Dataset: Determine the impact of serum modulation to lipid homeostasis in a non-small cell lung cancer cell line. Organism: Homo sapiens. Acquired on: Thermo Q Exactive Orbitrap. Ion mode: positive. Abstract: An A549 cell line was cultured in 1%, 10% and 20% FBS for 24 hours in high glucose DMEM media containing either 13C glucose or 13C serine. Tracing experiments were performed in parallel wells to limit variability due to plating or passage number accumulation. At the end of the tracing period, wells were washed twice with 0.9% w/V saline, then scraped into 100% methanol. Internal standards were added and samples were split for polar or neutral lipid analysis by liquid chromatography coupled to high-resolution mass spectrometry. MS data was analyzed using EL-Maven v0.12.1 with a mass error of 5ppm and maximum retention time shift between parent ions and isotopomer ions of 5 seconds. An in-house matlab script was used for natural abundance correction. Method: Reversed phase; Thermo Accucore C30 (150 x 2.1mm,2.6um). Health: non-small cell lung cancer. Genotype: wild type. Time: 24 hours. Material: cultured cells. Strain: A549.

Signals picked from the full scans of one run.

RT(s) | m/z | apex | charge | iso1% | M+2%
1468 | 909.840 | 2.0e5 | 1 | 58 | 102
1468 | 911.784 | 1.8e5 | 1 | 71 | -
1468 | 804.488 | 1.0e5 | - | - | -
1468 | 606.544 | 1.0e5 | - | - | -
1468 | 933.859 | 1.0e5 | - | - | -
1468 | 849.633 | 6.2e4 | - | - | -
1468 | 273.184 | 6.2e4 | - | - | -
1468 | 353.265 | 6.1e4 | - | - | -
1469 | 453.238 | 8.6e4 | - | - | -
1470 | 917.867 | 2.0e5 | - | - | -
1470 | 892.793 | 1.9e5 | 1 | 64 | -
1470 | 890.786 | 1.5e5 | 1 | 63 | -
1470 | 914.856 | 1.4e5 | - | - | -
1470 | 907.771 | 1.4e5 | 1 | 73 | -
1470 | 888.779 | 1.1e5 | 1 | 86 | -
1470 | 852.248 | 6.8e4 | - | - | -
1470 | 390.222 | 6.5e4 | - | - | -
1470 | 894.799 | 2.2e5 | - | - | -
1470 | 896.806 | 1.5e5 | 1 | 57 | 66
1470 | 900.740 | 1.2e5 | - | - | -
1470 | 764.572 | 1.2e5 | - | - | -
1470 | 939.860 | 1.0e5 | 1 | 55 | 85
1470 | 630.621 | 8.6e4 | - | - | -
1470 | 597.222 | 7.2e4 | - | - | -
1470 | 491.373 | 7.2e4 | - | - | -
1470 | 631.192 | 6.0e4 | - | - | -
1471 | 881.757 | 2.5e5 | 1 | 69 | 25
1471 | 901.884 | 2.2e5 | 1 | 53 | 78
1471 | 905.897 | 1.0e5 | - | - | -
1471 | 937.853 | 9.1e4 | - | - | -
1471 | 984.274 | 8.2e4 | - | - | -
1471 | 578.436 | 8.1e4 | - | - | -
1471 | 1132.312 | 8.0e4 | - | - | -
1471 | 577.517 | 7.6e4 | - | - | -
1471 | 1009.880 | 7.1e4 | - | - | -
1471 | 673.492 | 6.2e4 | - | - | -
1471 | 283.030 | 6.1e4 | - | - | -
1472 | 932.845 | 1.3e5 | - | - | -
1472 | 895.801 | 1.0e5 | - | - | -
1472 | 1058.293 | 6.8e4 | - | - | -
1472 | 911.814 | 6.5e4 | - | - | -
1472 | 892.541 | 6.0e4 | - | - | -
1472 | 730.582 | 2.7e5 | 1 | 41 | -
1472 | 1350.370 | 2.1e5 | - | - | -
1472 | 855.740 | 1.4e5 | 1 | 60 | -
1472 | 925.269 | 7.8e4 | - | - | -
1472 | 281.153 | 6.5e4 | - | - | -
1472 | 441.324 | 6.2e4 | - | - | -
1473 | 870.790 | 1.8e5 | 1 | 48 | 70
1473 | 580.528 | 1.1e5 | - | - | -
1473 | 716.617 | 9.8e4 | - | - | -
1473 | 460.275 | 8.6e4 | - | - | -
1473 | 251.185 | 6.0e4 | - | - | -
1474 | 866.778 | 1.8e5 | 1 | 64 | 92
1474 | 881.888 | 1.5e5 | 1 | 51 | 65
1474 | 933.848 | 1.4e5 | 1 | 54 | -
1474 | 982.860 | 1.2e5 | - | - | -
1474 | 885.902 | 7.9e4 | - | - | -
1474 | 862.764 | 7.3e4 | - | - | -
1474 | 858.750 | 1.8e5 | 1 | 71 | 47
1474 | 874.804 | 1.2e5 | 1 | 62 | -
1474 | 864.772 | 1.2e5 | - | - | -
1474 | 928.829 | 9.6e4 | - | - | -
1474 | 908.805 | 8.8e4 | - | - | -
1474 | 848.514 | 8.2e4 | - | - | -
1474 | 852.248 | 6.0e4 | - | - | -
1475 | 931.841 | 1.8e5 | - | - | -
1475 | 998.286 | 6.6e4 | - | - | -
1475 | 464.130 | 6.0e4 | - | - | -
1475 | 549.416 | 8.6e4 | - | - | -
1475 | 979.849 | 7.4e4 | 1 | 73 | -
1475 | 991.889 | 6.8e4 | - | - | -
1475 | 600.432 | 6.1e4 | - | - | -
1476 | 851.859 | 2.0e5 | 1 | 54 | 68
1476 | 983.863 | 1.9e5 | 1 | 55 | 46
1476 | 551.502 | 1.5e5 | - | - | -
1476 | 859.886 | 7.7e4 | - | - | -
1476 | 538.508 | 6.2e4 | - | - | -
1476 | 837.813 | 2.7e5 | - | - | -
1476 | 839.820 | 2.5e5 | 1 | 64 | 96
1476 | 843.833 | 2.5e5 | 1 | 61 | 109
1476 | 835.806 | 2.3e5 | 1 | 69 | -
1476 | 855.872 | 1.5e5 | 1 | 44 | 66
1476 | 849.634 | 6.1e4 | - | - | -
1478 | 833.799 | 1.6e5 | 1 | 67 | -
1478 | 831.792 | 1.0e5 | 1 | 75 | -
1478 | 845.699 | 8.4e4 | - | - | -
1478 | 967.881 | 6.2e4 | - | - | -
1478 | 838.816 | 1.6e5 | - | - | -
1478 | 596.289 | 7.5e4 | - | - | -
1479 | 963.870 | 6.2e4 | - | - | -
1479 | 965.875 | 7.4e4 | - | - | -
1479 | 958.859 | 7.1e4 | - | - | -
1480 | 369.351 | 1.1e5 | - | - | -
1480 | 1387.377 | 1.0e5 | 2 | 249 | -
1480 | 693.558 | 6.6e4 | - | - | -
1481 | 390.110 | 7.9e4 | - | - | -
1482 | 621.598 | 7.1e4 | - | - | -
1482 | 251.185 | 6.5e4 | - | - | -
1483 | 322.294 | 7.1e4 | - | - | -
1483 | 267.089 | 6.8e4 | - | - | -
1484 | 578.436 | 6.2e4 | - | - | -
1485 | 665.461 | 7.3e4 | - | - | -
1485 | 867.812 | 7.1e4 | - | - | -
1486 | 575.257 | 6.9e4 | - | - | -
1486 | 941.874 | 6.1e4 | - | - | -
1487 | 928.833 | 8.8e4 | 1 | 83 | -
1487 | 919.843 | 8.3e4 | - | - | -
1487 | 934.852 | 7.6e4 | 1 | 76 | -
1487 | 447.116 | 6.1e4 | - | - | -
1488 | 380.336 | 6.0e4 | - | - | -
1489 | 932.846 | 8.7e4 | - | - | -
1489 | 361.326 | 6.6e4 | - | - | -
1489 | 852.248 | 6.1e4 | - | - | -
1489 | 277.082 | 6.7e4 | - | - | -
1490 | 1058.294 | 6.4e4 | - | - | -
1490 | 482.447 | 6.1e4 | - | - | -
1491 | 952.833 | 7.5e4 | - | - | -
1491 | 910.820 | 7.3e4 | - | - | -
1491 | 597.222 | 6.8e4 | - | - | -
1491 | 389.250 | 6.6e4 | - | - | -
1491 | 631.192 | 6.3e4 | - | - | -
1491 | 921.849 | 6.2e4 | - | - | -
1492 | 893.827 | 2.0e5 | 1 | 58 | 66
1492 | 903.859 | 8.1e4 | - | - | -
1492 | 901.854 | 6.9e4 | - | - | -
1493 | 890.816 | 7.8e4 | 1 | 85 | -
1494 | 985.880 | 6.6e4 | - | - | -
1494 | 906.672 | 6.5e4 | - | - | -
1495 | 619.614 | 1.3e5 | - | - | -
1495 | 867.811 | 1.2e5 | 1 | 63 | -
1495 | 376.395 | 9.9e4 | - | - | -
1495 | 437.221 | 7.6e4 | - | - | -
1495 | 686.181 | 6.7e4 | - | - | -
1495 | 327.141 | 7.0e4 | - | - | -
1496 | 735.546 | 2.8e5 | 1 | 55 | 24
1496 | 958.859 | 7.5e4 | - | - | -
1496 | 877.843 | 7.1e4 | 1 | 70 | -
1496 | 960.868 | 6.6e4 | - | - | -
1496 | 447.116 | 6.6e4 | - | - | -
1496 | 998.287 | 6.6e4 | - | - | -
1496 | 879.851 | 7.9e4 | - | - | -
1496 | 521.326 | 6.7e4 | - | - | -
1496 | 673.492 | 6.5e4 | - | - | -
1497 | 983.866 | 8.1e4 | - | - | -
1497 | 864.800 | 7.7e4 | 1 | 72 | -
1497 | 875.837 | 7.5e4 | - | - | -
1497 | 961.871 | 7.2e4 | - | - | -
1497 | 869.816 | 7.2e4 | - | - | -
1497 | 543.339 | 7.0e4 | - | - | -
1497 | 425.214 | 6.5e4 | - | - | -
1497 | 867.811 | 1.3e5 | - | - | -
1497 | 959.863 | 9.5e4 | - | - | -
1497 | 617.619 | 7.0e4 | - | - | -
1499 | 716.435 | 6.4e4 | - | - | -
1500 | 584.291 | 6.6e4 | - | - | -
1500 | 565.353 | 6.2e4 | - | - | -
1501 | 520.395 | 6.7e4 | - | - | -
1501 | 311.146 | 6.2e4 | - | - | -
1502 | 848.514 | 7.0e4 | - | - | -
1502 | 375.164 | 6.6e4 | - | - | -
1502 | 390.222 | 6.1e4 | - | - | -
1502 | 253.158 | 6.0e4 | - | - | -
1502 | 607.546 | 6.7e4 | - | - | -
1503 | 843.739 | 6.8e4 | - | - | -
1503 | 613.162 | 6.4e4 | - | - | -
1503 | 1058.294 | 6.1e4 | - | - | -
1504 | 301.215 | 6.6e4 | - | - | -
1504 | 465.127 | 6.6e4 | - | - | -
1504 | 301.058 | 6.5e4 | - | - | -
1504 | 361.326 | 6.4e4 | - | - | -
1504 | 233.078 | 6.3e4 | - | - | -
1504 | 541.793 | 6.1e4 | - | - | -
1505 | 533.528 | 7.2e4 | - | - | -
1505 | 658.653 | 6.1e4 | - | - | -
1506 | 316.227 | 7.8e4 | - | - | -
1506 | 329.174 | 6.8e4 | - | - | -
1506 | 449.432 | 6.8e4 | - | - | -
1506 | 401.075 | 6.5e4 | - | - | -
1506 | 342.336 | 6.4e4 | - | - | -
1506 | 281.153 | 6.1e4 | - | - | -
1507 | 547.531 | 7.1e4 | - | - | -
1507 | 491.373 | 6.5e4 | - | - | -
1507 | 612.664 | 6.3e4 | - | - | -
1507 | 389.250 | 6.2e4 | - | - | -
1507 | 595.164 | 6.2e4 | - | - | -
1507 | 701.602 | 6.0e4 | - | - | -
1507 | 516.426 | 6.7e4 | - | - | -
1507 | 441.324 | 6.3e4 | - | - | -
1507 | 366.372 | 6.2e4 | - | - | -
1508 | 1228.297 | 8.0e4 | - | - | -
1508 | 340.348 | 7.3e4 | - | - | -
1508 | 330.209 | 6.1e4 | - | - | -
1509 | 256.263 | 6.6e4 | - | - | -
1509 | 575.560 | 6.2e4 | - | - | -
1509 | 932.854 | 1.0e5 | - | - | -
1509 | 383.399 | 7.4e4 | - | - | -
1509 | 327.158 | 6.4e4 | - | - | -
1509 | 941.885 | 6.4e4 | - | - | -
1509 | 340.357 | 6.1e4 | - | - | -
1510 | 930.847 | 1.9e5 | - | - | -
1510 | 1356.323 | 6.6e4 | - | - | -
1510 | 588.176 | 6.3e4 | - | - | -
1511 | 939.878 | 6.5e4 | - | - | -
1511 | 521.326 | 6.1e4 | - | - | -
1511 | 240.232 | 1.1e5 | - | - | -
1512 | 764.573 | 6.6e4 | - | - | -
1513 | 945.899 | 6.3e4 | - | - | -
1514 | 664.601 | 1.4e5 | 1 | 63 | -
1514 | 943.891 | 8.0e4 | - | - | -
1514 | 366.285 | 6.1e4 | - | - | -
1514 | 920.886 | 2.4e5 | - | - | -
1514 | 1122.274 | 6.3e4 | - | - | -
1515 | 549.416 | 7.9e4 | - | - | -
1515 | 915.808 | 7.1e4 | - | - | -
1515 | 565.353 | 6.7e4 | - | - | -
1516 | 913.862 | 2.7e5 | 1 | 88 | -
1516 | 578.437 | 6.6e4 | - | - | -
1516 | 924.836 | 8.1e4 | - | - | -
1517 | 1132.312 | 9.5e4 | - | - | -
1517 | 931.923 | 7.7e4 | - | - | -
1517 | 922.829 | 7.2e4 | - | - | -
1517 | 920.822 | 6.5e4 | - | - | -
1517 | 912.797 | 1.9e5 | 1 | 62 | 63
1517 | 925.902 | 1.1e5 | 1 | 79 | 91
1517 | 984.274 | 7.5e4 | - | - | -
1517 | 926.267 | 6.2e4 | - | - | -
1518 | 929.916 | 1.0e5 | - | - | -
1518 | 906.671 | 6.8e4 | - | - | -
1518 | 852.248 | 6.0e4 | - | - | -
1518 | 229.001 | 6.9e4 | - | - | -
1518 | 893.806 | 6.2e4 | - | - | -
1519 | 370.354 | 1.8e5 | - | - | -
1519 | 902.835 | 6.4e4 | - | - | -
1520 | 281.153 | 6.1e4 | - | - | -
1520 | 711.547 | 6.0e4 | - | - | -
1520 | 998.286 | 6.0e4 | 1 | 95 | -
1520 | 905.907 | 2.1e5 | 1 | 47 | 61
1520 | 886.782 | 1.2e5 | 1 | 85 | 83
1520 | 909.920 | 8.9e4 | - | - | -
1520 | 892.803 | 7.0e4 | - | - | -
1520 | 607.546 | 6.0e4 | - | - | -
1521 | 695.572 | 2.9e5 | 1 | 52 | -
1521 | 894.808 | 1.4e5 | 1 | 61 | 92
1521 | 898.822 | 1.1e5 | 1 | 64 | 85
1521 | 883.771 | 8.1e4 | 1 | 72 | -
1521 | 447.116 | 6.3e4 | - | - | -
1521 | 718.650 | 7.5e4 | - | - | -
1521 | 268.978 | 7.1e4 | - | - | -
1521 | 892.540 | 6.1e4 | - | - | -
1523 | 579.534 | 6.1e4 | - | - | -
1524 | 869.857 | 2.1e5 | 1 | 60 | -
1524 | 863.837 | 2.0e5 | 1 | 75 | -
1524 | 883.903 | 8.0e4 | 1 | 69 | 99
1524 | 860.826 | 6.3e4 | - | - | -
1524 | 865.844 | 2.6e5 | 1 | 56 | 99
1524 | 875.877 | 2.2e5 | 1 | 59 | 82
1524 | 861.831 | 1.6e5 | 1 | 62 | -
1524 | 607.456 | 6.3e4 | - | - | -
1525 | 871.864 | 2.3e5 | 1 | 57 | 84
1525 | 855.811 | 2.3e5 | 1 | 52 | 43
1525 | 857.756 | 2.2e5 | - | - | -
1525 | 879.891 | 1.5e5 | 1 | 60 | 73
1525 | 322.176 | 1.1e5 | - | - | -
1525 | 538.287 | 7.8e4 | - | - | -
1525 | 347.169 | 7.5e4 | - | - | -
1526 | 721.591 | 1.6e5 | 1 | 62 | -
1526 | 859.824 | 8.6e4 | - | - | -
1526 | 587.366 | 6.4e4 | - | - | -
1527 | 343.136 | 7.3e4 | - | - | -
1527 | 858.760 | 1.1e5 | - | - | -
1528 | 390.222 | 6.4e4 | - | - | -
1529 | 277.082 | 6.9e4 | - | - | -
1531 | 673.492 | 8.1e4 | - | - | -
1531 | 281.153 | 6.0e4 | - | - | -
1535 | 541.793 | 6.3e4 | - | - | -
1535 | 747.603 | 9.7e4 | - | - | -
1536 | 749.611 | 1.1e5 | 1 | 48 | -
1536 | 575.257 | 6.8e4 | - | - | -
1539 | 925.270 | 6.5e4 | - | - | -
1540 | 584.291 | 6.7e4 | - | - | -
1542 | 578.436 | 6.3e4 | - | - | -
1542 | 543.339 | 6.0e4 | - | - | -
1543 | 865.831 | 1.0e5 | - | - | -
1543 | 600.432 | 6.4e4 | - | - | -
1543 | 482.447 | 7.1e4 | - | - | -
1543 | 895.843 | 6.9e4 | 1 | 72 | 78
1543 | 638.626 | 6.9e4 | - | - | -
1543 | 645.650 | 6.2e4 | - | - | -
1544 | 332.221 | 6.3e4 | - | - | -
1544 | 300.289 | 6.0e4 | - | - | -
1545 | 862.822 | 8.3e4 | - | - | -
1545 | 538.162 | 6.0e4 | - | - | -
1545 | 493.480 | 6.4e4 | - | - | -
1546 | 796.737 | 8.3e4 | - | - | -
1546 | 640.696 | 8.3e4 | - | - | -
1547 | 533.528 | 6.8e4 | - | - | -
1548 | 437.221 | 6.6e4 | - | - | -
1548 | 668.727 | 6.2e4 | - | - | -
1548 | 866.815 | 1.7e5 | 1 | 71 | -
1548 | 836.806 | 1.0e5 | 1 | 63 | -
1548 | 253.158 | 6.6e4 | - | - | -
1548 | 299.043 | 6.5e4 | - | - | -
1548 | 464.130 | 6.4e4 | - | - | -
1549 | 839.815 | 8.4e4 | - | - | -
1549 | 652.602 | 6.0e4 | - | - | -
1549 | 377.398 | 9.3e4 | - | - | -
1550 | 251.185 | 6.5e4 | - | - | -
1552 | 645.557 | 1.6e5 | 1 | 46 | -
1552 | 370.354 | 2.7e5 | - | - | -
1552 | 390.222 | 6.2e4 | - | - | -
1553 | 491.373 | 6.9e4 | - | - | -
1553 | 705.211 | 6.1e4 | - | - | -
1554 | 496.348 | 6.9e4 | - | - | -
1555 | 543.339 | 7.1e4 | - | - | -
1555 | 284.294 | 7.0e4 | - | - | -
1555 | 590.333 | 6.2e4 | - | - | -
1556 | 694.649 | 7.7e4 | - | - | -
1556 | 330.207 | 6.4e4 | - | - | -
1557 | 671.573 | 2.0e5 | 1 | 50 | -
1557 | 965.903 | 6.4e4 | - | - | -
1557 | 963.895 | 8.4e4 | - | - | -
1557 | 727.707 | 6.0e4 | - | - | -
1558 | 704.632 | 1.8e5 | 1 | 43 | -
1558 | 342.112 | 7.2e4 | - | - | -
1559 | 1315.315 | 7.5e4 | - | - | -
1559 | 961.888 | 6.5e4 | - | - | -
1559 | 359.028 | 6.0e4 | - | - | -
1559 | 265.158 | 6.0e4 | - | - | -
1559 | 410.165 | 6.0e4 | - | - | -
1559 | 1058.293 | 6.5e4 | - | - | -
1560 | 464.130 | 6.5e4 | - | - | -
1560 | 485.112 | 6.5e4 | - | - | -
1560 | 945.907 | 8.0e4 | - | - | -
1562 | 937.880 | 1.4e5 | - | - | -
1562 | 940.889 | 6.8e4 | - | - | -
1562 | 607.456 | 6.8e4 | - | - | -
1562 | 946.909 | 7.0e4 | - | - | -
1562 | 852.249 | 6.7e4 | - | - | -
1563 | 935.873 | 1.6e5 | 1 | 59 | -
1563 | 730.648 | 9.0e4 | 1 | 59 | -
1563 | 947.913 | 8.8e4 | - | - | -
1563 | 943.899 | 7.6e4 | - | - | -
1563 | 389.250 | 7.1e4 | - | - | -
1563 | 949.921 | 6.3e4 | - | - | -
1564 | 939.886 | 9.9e4 | - | - | -
1564 | 932.863 | 8.3e4 | - | - | -
1564 | 941.892 | 7.8e4 | - | - | -
1564 | 491.373 | 7.0e4 | - | - | -
1565 | 723.603 | 8.0e4 | - | - | -
1565 | 465.127 | 6.6e4 | - | - | -
1566 | 590.368 | 7.4e4 | - | - | -
1566 | 425.214 | 7.3e4 | - | - | -
1566 | 301.058 | 7.1e4 | - | - | -
1566 | 938.883 | 8.6e4 | - | - | -
1566 | 362.211 | 6.1e4 | - | - | -
1567 | 910.861 | 1.3e5 | - | - | -
1567 | 453.238 | 9.3e4 | - | - | -
1567 | 694.639 | 9.2e4 | - | - | -
1567 | 366.285 | 6.8e4 | - | - | -
1567 | 267.089 | 6.5e4 | - | - | -
1567 | 540.447 | 6.1e4 | - | - | -
1568 | 919.891 | 1.8e5 | 1 | 57 | 97
1568 | 923.905 | 1.4e5 | 1 | 52 | 68
1568 | 917.884 | 1.2e5 | 1 | 78 | -
1569 | 911.864 | 2.0e5 | 1 | 47 | 53
1569 | 927.917 | 9.5e4 | 1 | 52 | 71
1569 | 237.116 | 6.1e4 | - | - | -
1569 | 909.857 | 2.2e5 | - | - | -
1569 | 906.848 | 1.6e5 | 1 | 58 | -
1570 | 931.931 | 7.0e4 | - | - | -
1570 | 915.877 | 1.0e5 | 1 | 78 | -
1570 | 1354.370 | 9.1e4 | - | - | -
1573 | 883.842 | 1.1e5 | 1 | 52 | -
1574 | 281.153 | 6.7e4 | - | - | -
1574 | 885.787 | 1.4e5 | 1 | 53 | -
1574 | 893.875 | 1.1e5 | 1 | 62 | -
1574 | 901.903 | 7.2e4 | - | - | -
1574 | 907.922 | 6.0e4 | - | - | -
1575 | 895.882 | 1.2e5 | 1 | 46 | 78
1575 | 903.910 | 6.9e4 | - | - | -
1575 | 905.916 | 6.8e4 | - | - | -
1576 | 908.859 | 7.3e4 | - | - | -
1576 | 437.221 | 6.9e4 | - | - | -
1576 | 885.849 | 6.4e4 | - | - | -
1576 | 744.259 | 6.3e4 | - | - | -
1576 | 673.492 | 6.2e4 | - | - | -
1576 | 541.793 | 6.3e4 | - | - | -
1577 | 891.869 | 7.9e4 | - | - | -
1577 | 607.456 | 7.6e4 | - | - | -
1577 | 899.895 | 6.6e4 | - | - | -
1577 | 744.452 | 6.5e4 | - | - | -
1577 | 578.436 | 6.4e4 | - | - | -
1577 | 1315.316 | 6.9e4 | - | - | -
1577 | 849.633 | 6.7e4 | - | - | -
1577 | 342.336 | 6.1e4 | - | - | -
1578 | 288.195 | 6.0e4 | - | - | -
1580 | 746.671 | 1.3e5 | 1 | 54 | -
1580 | 744.665 | 1.1e5 | - | - | -
1580 | 327.141 | 8.2e4 | - | - | -
